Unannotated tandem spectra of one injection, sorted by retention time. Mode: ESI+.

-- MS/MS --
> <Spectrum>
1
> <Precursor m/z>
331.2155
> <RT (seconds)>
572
m/z intensidade
137.028 999
329.133 939
203.103 859
273.172 839
329.195 619
291.119 580
217.172 300

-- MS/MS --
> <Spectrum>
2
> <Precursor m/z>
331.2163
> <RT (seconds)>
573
m/z intensidade
241.274 999
169.087 881
286.226 842
273.155 822
90.977 783
111.081 725
171.085 725
184.112 705
135.084 685
189.007 685
329.202 646
258.855 568
246.292 117
154.135 98

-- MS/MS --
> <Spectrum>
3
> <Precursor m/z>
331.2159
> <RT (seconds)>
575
m/z intensidade
148.924 999
312.987 999
125.134 980
211.864 764
131.108 745
275.149 745
142.127 647
195.097 608
235.035 568
147.120 549
153.101 549
221.046 490
160.074 451
263.141 451
206.762 274

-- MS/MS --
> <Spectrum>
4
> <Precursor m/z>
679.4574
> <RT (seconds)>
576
m/z intensidade
679.450 999
677.423 582
239.091 562
226.949 354
115.082 335
291.160 320
271.992 291
157.107 281
360.147 252
209.075 242
541.338 242
223.107 238
400.173 238
407.850 238
447.374 233
675.525 228
676.479 228
237.081 213

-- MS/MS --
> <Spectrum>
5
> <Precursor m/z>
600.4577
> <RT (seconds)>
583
m/z intensidade
225.076 999
207.067 226
545.378 172
433.261 142
281.138 138
179.069 126
226.080 92
493.278 90
597.466 88
597.447 79
227.077 75
299.146 73
197.084 67
208.070 59
243.078 51
319.186 49
116.095 48
123.091 47

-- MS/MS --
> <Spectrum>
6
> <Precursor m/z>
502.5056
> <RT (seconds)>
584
m/z intensidade
393.228 999
500.521 738
443.346 613
247.202 590
465.096 590
170.046 568
437.238 556
277.173 545
457.282 534
226.956 522
352.311 522
416.363 522
169.048 511
333.204 511
211.088 488
224.102 488
361.270 477
304.228 465

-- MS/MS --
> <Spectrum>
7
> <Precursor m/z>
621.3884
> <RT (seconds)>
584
m/z intensidade
621.386 999
226.953 557
221.117 516
216.919 510
619.413 503
129.128 416
419.328 416
619.534 402
111.087 395
121.064 395
158.966 382
265.142 369
618.696 362
542.542 355
560.334 355
577.447 355
295.163 342
618.360 342

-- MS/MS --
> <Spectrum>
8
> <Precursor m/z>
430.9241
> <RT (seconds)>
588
m/z intensidade
158.963 999
429.223 396
321.226 298
389.204 298
391.150 292
96.088 285
186.901 266
276.160 266
345.286 260
243.116 253
221.087 246
260.982 246
163.108 240
201.165 240
384.242 240
90.975 234
147.118 234
149.028 234

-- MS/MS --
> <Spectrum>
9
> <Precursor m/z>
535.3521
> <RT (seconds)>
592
m/z intensidade
535.351 999
532.533 932
254.286 766
137.137 721
533.294 699
125.135 599
379.221 599
532.362 588
533.325 577
473.355 566
533.383 566
493.539 555
492.549 544
533.453 544
123.040 533
154.095 533
283.115 533
532.433 533

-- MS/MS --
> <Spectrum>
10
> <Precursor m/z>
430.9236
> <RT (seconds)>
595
m/z intensidade
158.964 999
429.275 503
429.315 455
125.094 372
90.994 324
372.266 324
375.222 317
90.977 310
120.078 310
225.011 303
295.119 296
227.076 289
292.057 289
373.263 289
387.227 289
364.223 282
173.078 276
177.094 276

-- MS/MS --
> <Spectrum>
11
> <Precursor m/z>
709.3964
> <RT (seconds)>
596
m/z intensidade
279.086 999
707.461 714
466.535 555
297.090 513
235.091 449
280.097 418
226.949 386
706.521 360
671.399 354
467.534 344
335.909 285
400.982 285
436.205 285
687.601 275
135.119 270
246.158 259
378.211 259
519.276 259

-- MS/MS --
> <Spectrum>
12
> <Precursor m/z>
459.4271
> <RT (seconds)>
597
m/z intensidade
457.398 999
457.330 961
365.301 638
134.983 384
417.326 369
179.110 361
291.955 361
389.236 354
137.053 346
360.234 346
369.128 346
373.273 346
191.007 338
391.323 338
320.247 323
399.274 323
402.234 323
269.151 315

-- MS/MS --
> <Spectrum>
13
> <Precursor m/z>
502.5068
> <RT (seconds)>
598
m/z intensidade
500.523 999
485.396 522
200.109 425
437.231 405
499.411 405
235.125 379
339.395 353
181.111 346
138.102 340
281.095 333
500.270 333
486.396 326
390.255 320
413.300 307
121.067 300
165.169 300
228.955 300
346.198 300

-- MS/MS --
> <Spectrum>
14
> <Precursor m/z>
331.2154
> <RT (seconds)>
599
m/z intensidade
331.211 999
109.070 270
123.086 270
304.212 232
109.101 228
191.151 214
135.122 195
264.124 186
173.107 177
240.277 172
302.199 167
218.139 153
252.772 139
258.996 121
329.192 102
238.952 70
246.084 28

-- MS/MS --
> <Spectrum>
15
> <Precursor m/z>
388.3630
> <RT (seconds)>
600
m/z intensidade
345.252 999
307.198 906
191.060 869
219.093 851
289.157 851
333.158 851
275.121 833
347.180 833
205.117 795
229.109 795
303.345 795
309.106 777
253.004 740
139.114 722
170.909 722
262.152 722
217.115 703
263.009 684

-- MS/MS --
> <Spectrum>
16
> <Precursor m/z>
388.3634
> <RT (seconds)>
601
m/z intensidade
331.179 999
253.069 536
333.212 520
318.209 430
319.154 422
275.173 406
315.184 398
282.798 390
139.074 374
343.215 374
371.239 374
191.065 366
133.137 357
148.922 357
178.990 349
182.121 349
116.052 341
167.105 341

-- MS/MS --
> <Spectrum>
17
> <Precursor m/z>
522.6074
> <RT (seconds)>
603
m/z intensidade
519.412 999
93.111 767
520.325 755
305.273 633
480.511 633
210.094 621
142.952 597
252.880 597
453.256 585
193.125 560
209.068 560
277.181 560
295.145 560
520.542 560
261.023 548
407.221 548
504.398 536
252.135 524

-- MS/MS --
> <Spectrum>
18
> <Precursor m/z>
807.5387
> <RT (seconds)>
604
m/z intensidade
805.497 999
466.531 825
158.965 731
226.951 485
374.154 485
468.535 456
294.947 398
467.531 391
179.072 376
765.498 376
475.306 369
399.181 362
466.568 362
49.059 355
441.334 355
517.371 348
574.323 333
804.539 333

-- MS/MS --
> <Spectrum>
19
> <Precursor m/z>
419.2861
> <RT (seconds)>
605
m/z intensidade
417.301 999
192.120 850
123.140 804
417.262 712
359.225 678
332.342 666
125.104 643
321.086 609
275.201 586
417.250 586
113.917 563
139.111 563
335.204 540
225.046 517
315.179 517
109.103 505
121.066 505
146.984 505

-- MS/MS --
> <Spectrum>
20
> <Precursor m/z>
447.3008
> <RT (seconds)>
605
m/z intensidade
445.254 999
149.019 900
445.366 829
445.303 773
107.964 553
163.069 411
190.985 411
158.965 354
207.099 354
265.148 333
381.195 326
160.074 319
188.982 319
385.261 319
400.223 319
181.045 312
267.106 312
277.141 312

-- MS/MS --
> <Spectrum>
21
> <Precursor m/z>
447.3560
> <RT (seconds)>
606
m/z intensidade
445.363 999
445.334 694
445.316 590
98.099 344
180.987 331
237.121 331
311.141 324
231.052 318
178.984 305
328.963 305
377.174 305
250.120 298
317.169 292
217.196 285
427.248 285
106.954 279
334.178 279
391.203 279

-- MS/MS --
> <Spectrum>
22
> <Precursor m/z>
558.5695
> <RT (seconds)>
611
m/z intensidade
556.471 999
158.962 621
226.949 528
216.924 507
499.364 507
429.335 421
80.939 414
499.457 414
221.078 392
391.197 378
556.318 371
489.262 364
489.328 364
500.423 350
501.415 335
555.558 328
221.114 321
207.093 314

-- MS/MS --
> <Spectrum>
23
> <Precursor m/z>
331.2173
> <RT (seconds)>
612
m/z intensidade
329.196 999
304.225 810
138.104 793
205.091 724
252.759 689
315.158 689
202.157 672
251.053 655
200.195 638
105.066 586
264.269 569
193.079 534
259.114 517
315.283 517
206.862 500
236.242 500
275.159 500
126.111 483

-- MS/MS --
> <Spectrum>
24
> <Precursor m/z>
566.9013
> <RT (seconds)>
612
m/z intensidade
226.952 999
158.964 340
564.366 285
565.334 274
565.381 208
216.932 161
227.955 158
263.121 150
175.139 148
191.178 132
497.249 129
231.104 124
230.043 121
298.916 119
344.237 119
564.445 119
433.354 116
455.417 116

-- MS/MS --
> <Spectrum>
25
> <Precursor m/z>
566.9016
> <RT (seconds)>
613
m/z intensidade
226.953 999
158.967 250
565.344 164
564.384 129
130.152 100
563.371 100
565.377 96
195.106 94
307.145 94
207.106 93
219.139 89
483.750 89
564.481 89
363.244 87
137.095 86
282.133 86
119.082 84
123.116 84

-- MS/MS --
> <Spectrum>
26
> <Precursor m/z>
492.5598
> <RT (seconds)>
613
m/z intensidade
490.376 999
490.537 909
275.161 797
489.301 763
431.240 718
354.197 707
232.082 640
333.168 628
226.258 595
137.058 572
433.255 561
433.362 561
490.315 561
251.085 550
489.378 539
158.977 528
475.469 528
242.290 517

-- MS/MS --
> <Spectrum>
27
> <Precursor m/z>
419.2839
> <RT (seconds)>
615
m/z intensidade
333.230 999
417.299 999
193.085 962
417.253 936
123.054 645
293.144 645
373.266 645
169.084 582
376.263 582
112.058 569
149.133 569
323.181 569
363.249 569
142.066 557
371.242 557
309.168 544
113.055 531
281.111 531

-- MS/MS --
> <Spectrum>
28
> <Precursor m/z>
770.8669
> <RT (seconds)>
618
m/z intensidade
226.952 999
430.911 614
362.926 354
294.943 267
701.482 209
466.953 203
158.974 196
702.453 192
768.537 189
331.141 186
623.833 182
432.922 179
705.381 179
498.901 175
237.195 172
270.318 172
319.243 172
235.097 169

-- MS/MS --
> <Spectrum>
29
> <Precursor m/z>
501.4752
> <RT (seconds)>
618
m/z intensidade
226.951 999
158.963 427
499.271 411
252.875 350
409.955 339
499.497 333
184.900 322
485.406 316
499.452 283
333.186 278
353.355 272
355.220 261
371.214 261
162.047 255
227.950 255
297.120 255
499.350 255
164.116 244

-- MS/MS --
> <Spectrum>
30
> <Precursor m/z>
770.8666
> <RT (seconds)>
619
m/z intensidade
226.951 999
362.928 599
430.915 343
702.448 182
567.890 168
539.429 147
339.142 140
295.944 135
119.012 128
330.254 128
345.182 128
216.932 114
409.093 114
472.349 114
147.115 109
194.085 109
669.421 109
767.537 107

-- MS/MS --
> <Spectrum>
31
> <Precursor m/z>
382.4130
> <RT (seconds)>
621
m/z intensidade
158.154 999
118.910 63
121.066 60
127.130 56
159.155 56
193.085 56
211.094 56
198.181 55
250.098 55
140.143 54
158.966 54
279.166 54
343.221 54
95.084 52
186.186 52
339.115 50
210.132 47
254.270 47

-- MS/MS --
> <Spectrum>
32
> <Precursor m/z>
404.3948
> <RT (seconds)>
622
m/z intensidade
343.203 999
237.111 878
249.878 861
262.169 861
135.009 758
149.130 758
291.244 741
316.177 741
371.180 741
155.023 724
293.132 706
265.104 689
332.140 689
345.203 689
137.095 672
197.073 672
251.128 672
332.213 672

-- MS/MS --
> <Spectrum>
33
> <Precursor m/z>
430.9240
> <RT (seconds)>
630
m/z intensidade
158.964 999
226.950 411
261.178 341
429.307 336
429.346 290
118.975 285
371.257 238
180.038 229
277.107 215
363.156 215
243.222 210
229.011 205
311.155 205
317.145 196
270.170 187
346.986 187
90.979 177
191.123 177

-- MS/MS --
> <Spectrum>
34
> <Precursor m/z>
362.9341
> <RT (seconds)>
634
m/z intensidade
361.267 999
158.963 938
361.232 464
90.976 251
361.166 248
223.095 241
226.947 241
210.802 187
297.122 187
361.129 183
211.056 169
235.133 169
293.102 169
303.257 169
309.129 169
245.109 162
325.166 162
344.196 162

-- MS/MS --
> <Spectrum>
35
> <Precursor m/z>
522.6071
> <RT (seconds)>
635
m/z intensidade
520.579 999
282.320 652
254.284 579
277.180 543
158.969 471
520.251 449
339.252 420
193.203 376
460.358 369
337.191 340
245.122 333
279.175 333
111.116 326
291.224 326
458.451 326
474.297 326
121.104 319
157.105 319

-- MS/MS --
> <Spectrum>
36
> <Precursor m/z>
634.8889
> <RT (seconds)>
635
m/z intensidade
226.950 999
197.085 158
207.063 154
262.108 141
633.384 136
264.119 134
362.927 129
495.566 129
228.961 123
225.075 118
264.143 114
632.397 111
311.289 103
327.255 96
443.326 96
631.438 94
461.255 87
91.060 85

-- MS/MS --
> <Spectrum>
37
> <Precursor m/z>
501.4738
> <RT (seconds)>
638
m/z intensidade
158.963 999
226.951 567
498.555 463
499.442 409
498.568 346
132.993 247
123.043 234
167.146 220
499.268 220
168.076 216
343.303 216
486.503 216
123.123 211
498.308 211
363.164 198
391.281 198
427.306 193
443.260 193

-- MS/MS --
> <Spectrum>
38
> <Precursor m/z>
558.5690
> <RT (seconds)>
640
m/z intensidade
216.926 999
449.286 786
158.966 760
218.921 751
226.953 692
337.175 581
450.279 529
162.141 512
215.127 504
555.376 487
555.477 487
427.227 470
427.326 436
524.332 436
405.101 419
502.328 419
112.119 410
375.171 410

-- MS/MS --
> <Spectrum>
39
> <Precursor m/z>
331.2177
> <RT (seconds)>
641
m/z intensidade
329.199 999
137.056 925
271.123 833
240.270 814
91.056 758
119.084 722
203.106 722
307.979 703
176.102 574
196.108 518
273.159 500
287.146 426
217.114 222
107.996 130
207.888 111

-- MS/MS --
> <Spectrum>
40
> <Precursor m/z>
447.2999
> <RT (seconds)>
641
m/z intensidade
445.322 999
445.361 921
399.237 479
445.272 385
235.131 338
353.227 291
197.118 255
251.223 250
341.197 250
343.156 250
137.093 239
242.924 239
389.350 239
193.123 234
234.090 229
359.268 229
444.412 229
379.172 224

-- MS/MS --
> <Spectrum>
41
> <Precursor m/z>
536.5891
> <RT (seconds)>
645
m/z intensidade
262.252 999
284.296 507
263.258 502
250.251 440
256.269 373
286.312 373
280.264 325
533.382 325
321.216 282
393.275 263
494.573 258
239.096 248
255.288 248
492.550 248
534.349 248
199.000 244
224.054 239
123.133 234

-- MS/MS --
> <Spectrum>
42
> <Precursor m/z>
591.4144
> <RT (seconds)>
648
m/z intensidade
589.442 999
265.180 544
447.374 443
589.525 414
226.947 390
589.331 384
588.490 367
220.106 360
529.428 343
237.187 337
530.432 337
321.234 319
588.453 307
417.261 296
213.109 290
445.360 284
173.125 278
574.406 278

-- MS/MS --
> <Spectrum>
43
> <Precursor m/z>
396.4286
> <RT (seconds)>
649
m/z intensidade
172.171 999
173.175 287
158.153 251
58.085 121
154.157 117
182.194 115
275.149 110
297.243 108
95.084 105
137.097 105
145.109 101
254.912 101
122.071 99
266.155 97
147.115 90
205.199 88
160.980 85
351.247 85

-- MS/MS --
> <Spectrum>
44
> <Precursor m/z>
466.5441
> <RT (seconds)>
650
m/z intensidade
464.299 999
242.284 904
131.078 777
290.073 777
403.176 761
463.305 761
182.048 729
123.043 713
167.069 713
192.106 713
410.232 713
464.201 698
254.282 682
179.106 666
463.350 666
447.213 650
176.149 634
185.109 634

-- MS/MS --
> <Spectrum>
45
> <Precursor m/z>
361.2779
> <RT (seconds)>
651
m/z intensidade
361.274 999
165.127 401
310.056 393
179.146 370
179.106 338
303.250 338
344.310 338
207.135 330
243.122 322
157.027 315
90.054 307
301.143 307
136.053 299
313.187 299
122.979 268
163.072 260
235.163 260
287.793 260

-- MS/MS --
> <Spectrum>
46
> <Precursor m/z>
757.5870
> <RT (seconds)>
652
m/z intensidade
755.645 999
494.567 543
752.996 543
601.457 485
755.477 466
669.584 446
365.241 427
403.212 417
474.314 407
696.632 407
119.084 398
430.086 398
117.087 388
164.157 388
338.148 388
504.104 388
527.439 388
741.153 388

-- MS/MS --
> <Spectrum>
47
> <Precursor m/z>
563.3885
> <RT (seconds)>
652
m/z intensidade
561.354 999
284.292 789
560.432 779
561.314 768
561.469 684
181.153 589
121.108 547
256.079 505
277.176 505
282.309 505
185.082 494
186.819 494
197.014 494
561.383 494
168.115 484
375.151 484
133.107 473
433.258 473

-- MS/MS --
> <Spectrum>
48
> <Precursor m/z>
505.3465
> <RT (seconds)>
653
m/z intensidade
503.301 999
503.408 682
502.389 392
334.004 349
331.212 322
503.482 290
395.287 269
445.292 269
109.076 263
109.099 258
179.077 258
416.273 258
111.007 252
279.128 252
375.255 252
403.200 252
240.282 247
433.256 247

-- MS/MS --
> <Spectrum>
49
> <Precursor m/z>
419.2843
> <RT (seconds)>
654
m/z intensidade
419.279 999
361.228 486
417.261 428
292.152 412
417.360 412
293.139 333
291.152 285
154.051 270
263.157 264
357.174 264
353.160 254
211.870 248
210.086 243
120.076 238
319.214 238
109.063 233
327.121 233
166.082 227

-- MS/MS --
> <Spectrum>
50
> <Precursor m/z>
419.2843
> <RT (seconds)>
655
m/z intensidade
417.286 999
417.255 981
235.130 707
209.085 522
401.297 442
163.075 424
208.146 424
313.170 424
277.177 415
207.101 406
375.144 406
407.999 398
329.196 389
111.009 380
235.109 380
262.150 371
277.147 362
417.203 362

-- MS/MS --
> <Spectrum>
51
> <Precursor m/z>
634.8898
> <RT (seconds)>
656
m/z intensidade
226.952 999
158.966 390
309.166 95
631.533 87
123.041 81
284.827 76
311.289 74
116.054 71
124.116 65
135.011 65
291.160 63
430.959 63
293.211 60
350.283 60
437.233 60
165.089 59
441.856 58
205.123 56

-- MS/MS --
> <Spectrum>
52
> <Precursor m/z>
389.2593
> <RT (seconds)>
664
m/z intensidade
387.231 999
387.196 675
178.985 603
332.154 477
191.076 468
343.671 468
221.112 450
253.037 450
307.315 441
303.156 414
319.185 405
335.190 405
229.098 396
233.113 396
260.085 396
331.194 396
275.155 387
235.130 378

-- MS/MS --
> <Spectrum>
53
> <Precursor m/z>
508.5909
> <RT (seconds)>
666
m/z intensidade
506.570 999
505.341 867
506.347 588
254.286 519
286.308 479
155.074 445
461.299 416
492.552 337
137.056 303
454.518 285
476.282 285
267.115 268
420.374 268
223.204 263
295.110 263
505.513 263
293.161 257
372.156 257

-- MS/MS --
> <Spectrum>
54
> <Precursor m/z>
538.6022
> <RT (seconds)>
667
m/z intensidade
536.580 999
282.317 265
268.302 204
254.285 184
349.157 178
278.183 171
282.348 171
268.783 168
520.583 168
151.153 165
536.321 165
191.112 155
284.296 155
367.205 155
416.255 155
259.048 149
391.259 149
168.968 146

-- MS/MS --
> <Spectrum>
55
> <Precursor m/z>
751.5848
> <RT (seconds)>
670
m/z intensidade
158.962 999
226.952 888
494.566 785
748.853 598
418.099 547
362.923 521
268.958 470
433.383 461
258.291 453
167.108 444
243.122 435
264.104 427
686.500 418
494.339 401
409.185 393
451.129 393
611.547 393
749.461 393

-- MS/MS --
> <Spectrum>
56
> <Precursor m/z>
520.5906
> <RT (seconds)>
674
m/z intensidade
254.282 999
242.288 898
518.848 853
518.549 842
517.307 752
481.242 707
451.250 673
158.970 651
452.266 651
282.316 639
125.025 628
433.375 628
153.133 595
226.249 583
189.095 561
195.097 550
247.139 550
478.332 550

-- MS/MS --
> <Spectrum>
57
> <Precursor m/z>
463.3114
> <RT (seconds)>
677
m/z intensidade
461.284 999
293.133 666
461.349 656
461.212 625
461.254 614
167.074 583
367.315 572
243.300 562
287.154 552
369.227 552
277.144 541
158.968 520
417.338 520
460.750 510
217.118 500
292.234 479
460.950 479
461.789 479

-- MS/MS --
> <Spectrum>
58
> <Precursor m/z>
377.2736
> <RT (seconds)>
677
m/z intensidade
375.241 999
209.112 736
321.213 536
307.153 505
359.208 494
195.103 463
281.097 463
359.253 463
264.172 452
306.200 452
361.032 452
152.066 421
317.209 389
319.122 379
305.142 368
205.080 358
266.818 358
311.183 347

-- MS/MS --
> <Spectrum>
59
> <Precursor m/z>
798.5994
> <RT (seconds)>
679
m/z intensidade
226.954 999
795.694 714
193.082 506
158.960 480
795.538 480
795.643 468
796.744 436
136.113 423
796.569 423
494.560 385
284.172 335
796.679 335
624.857 322
663.455 322
165.053 310
796.639 303
483.284 297
795.487 284

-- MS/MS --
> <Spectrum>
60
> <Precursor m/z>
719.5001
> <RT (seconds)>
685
m/z intensidade
719.490 999
226.952 774
717.544 429
137.105 362
716.662 260
242.928 257
97.104 211
612.427 211
451.257 200
364.934 183
459.291 183
607.394 172
715.650 169
421.255 165
243.940 162
305.212 158
381.089 158
517.315 158

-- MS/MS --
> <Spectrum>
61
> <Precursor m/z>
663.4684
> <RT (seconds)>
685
m/z intensidade
551.322 999
495.262 859
607.387 690
608.384 528
661.444 483
226.954 455
552.332 348
660.593 348
414.205 331
329.191 314
134.087 298
327.230 281
219.101 275
647.578 270
123.041 264
661.505 264
424.222 258
180.153 253

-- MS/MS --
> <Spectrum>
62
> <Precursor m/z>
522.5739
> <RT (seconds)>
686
m/z intensidade
520.583 999
254.284 218
519.313 144
513.587 142
520.378 135
492.541 133
268.307 128
410.435 125
180.915 123
520.765 123
125.107 121
459.235 121
363.157 118
282.314 116
506.574 116
519.570 111
520.251 111
132.995 107

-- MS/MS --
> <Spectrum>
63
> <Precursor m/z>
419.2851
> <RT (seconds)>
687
m/z intensidade
417.298 999
365.195 837
417.243 733
293.137 685
98.039 485
265.178 466
349.168 457
265.152 438
404.328 438
221.132 419
361.235 419
123.091 409
291.159 409
122.093 381
177.056 381
191.065 371
205.128 371
215.065 371

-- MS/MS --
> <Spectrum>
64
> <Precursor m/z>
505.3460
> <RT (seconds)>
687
m/z intensidade
503.399 999
503.294 982
503.320 896
270.319 888
256.301 683
502.382 649
371.160 623
502.480 623
179.072 598
502.413 580
277.146 529
193.113 512
277.116 504
251.093 478
279.158 461
293.180 461
106.066 444
452.469 444

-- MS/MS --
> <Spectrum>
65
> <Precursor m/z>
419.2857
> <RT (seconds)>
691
m/z intensidade
417.305 999
417.248 961
359.256 616
371.252 428
317.213 405
331.201 360
208.089 353
264.127 353
347.161 338
387.273 338
123.039 330
122.101 323
287.157 323
400.138 323
139.086 315
179.065 315
217.082 315
261.224 315

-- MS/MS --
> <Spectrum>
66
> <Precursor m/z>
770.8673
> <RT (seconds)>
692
m/z intensidade
226.953 999
430.917 872
362.927 765
108.082 568
158.964 287
99.931 241
727.369 220
703.532 200
701.421 197
271.278 177
508.580 177
281.308 174
445.299 174
656.289 174
294.947 167
705.517 167
210.130 164
367.052 160

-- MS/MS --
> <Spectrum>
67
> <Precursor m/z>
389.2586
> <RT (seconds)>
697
m/z intensidade
317.201 999
373.242 892
325.195 839
198.083 821
188.985 803
371.782 803
184.977 767
344.746 749
387.224 749
139.062 732
387.287 714
331.194 696
282.139 660
287.146 660
248.126 642
331.162 642
271.127 624
368.818 607

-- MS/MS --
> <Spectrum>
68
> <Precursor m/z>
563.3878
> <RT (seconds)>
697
m/z intensidade
226.952 999
158.965 220
561.441 119
177.097 111
331.249 111
181.115 109
399.246 105
560.321 105
561.535 101
220.103 99
425.230 99
426.228 99
427.218 99
561.346 99
321.187 97
221.156 95
137.137 93
237.139 91

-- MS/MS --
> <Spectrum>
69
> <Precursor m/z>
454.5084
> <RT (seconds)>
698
m/z intensidade
226.254 999
282.320 502
230.248 483
254.285 465
436.483 406
240.261 360
451.244 283
109.101 223
319.189 223
137.060 214
437.479 214
210.077 210
313.201 210
105.072 205
202.211 201
225.104 201
452.509 201
123.085 192

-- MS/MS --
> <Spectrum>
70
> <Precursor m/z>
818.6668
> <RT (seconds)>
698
m/z intensidade
816.603 999
685.447 989
494.566 916
161.106 728
226.951 728
815.534 728
279.171 603
495.582 593
169.045 531
152.113 520
549.187 520
475.853 500
480.951 500
704.475 500
232.163 479
723.830 479
213.114 468
253.138 468

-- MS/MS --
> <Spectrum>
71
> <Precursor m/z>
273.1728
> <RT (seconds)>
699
m/z intensidade
176.146 999
139.116 938
185.115 876
158.976 836
119.088 795
260.137 795
216.841 306

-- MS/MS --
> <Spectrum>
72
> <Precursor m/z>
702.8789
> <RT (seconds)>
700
m/z intensidade
226.951 999
362.923 330
294.939 191
700.622 159
449.464 130
430.918 127
700.565 125
700.551 120
573.872 100
226.992 98
165.096 96
228.957 96
670.465 95
373.223 89
670.976 87
209.112 86
188.176 84
278.185 82

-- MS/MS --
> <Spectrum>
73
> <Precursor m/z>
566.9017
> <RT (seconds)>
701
m/z intensidade
226.951 999
158.963 446
565.378 136
563.371 118
228.956 115
284.296 91
282.314 89
565.356 86
351.206 74
534.828 73
97.098 70
220.153 70
536.791 70
564.375 69
361.268 66
412.218 66
487.279 66
283.317 65

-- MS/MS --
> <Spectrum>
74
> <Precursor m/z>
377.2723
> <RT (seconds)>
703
m/z intensidade
375.242 999
155.038 433
123.083 393
293.115 373
315.188 320
174.947 313
358.302 313
106.950 293
329.158 293
335.989 293
264.175 286
319.195 286
331.266 286
107.967 280
265.133 280
162.988 273
269.791 273
374.377 273

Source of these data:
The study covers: Acropora, Porites
Instrument: maXis
Study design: Coral holobionts on remote reef islands were sampled along transects across the interface with competing algae or other corals. Samples A to E run from coral, through the interaction zone, into the competitor. The study tests how self versus non-self interactions change the coral metabolome.
Run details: transect sample: B; material: coral or algae tissue disc; method: maXis qTOF positive mode; setting: Flint island; extract: 70% methanol
Project: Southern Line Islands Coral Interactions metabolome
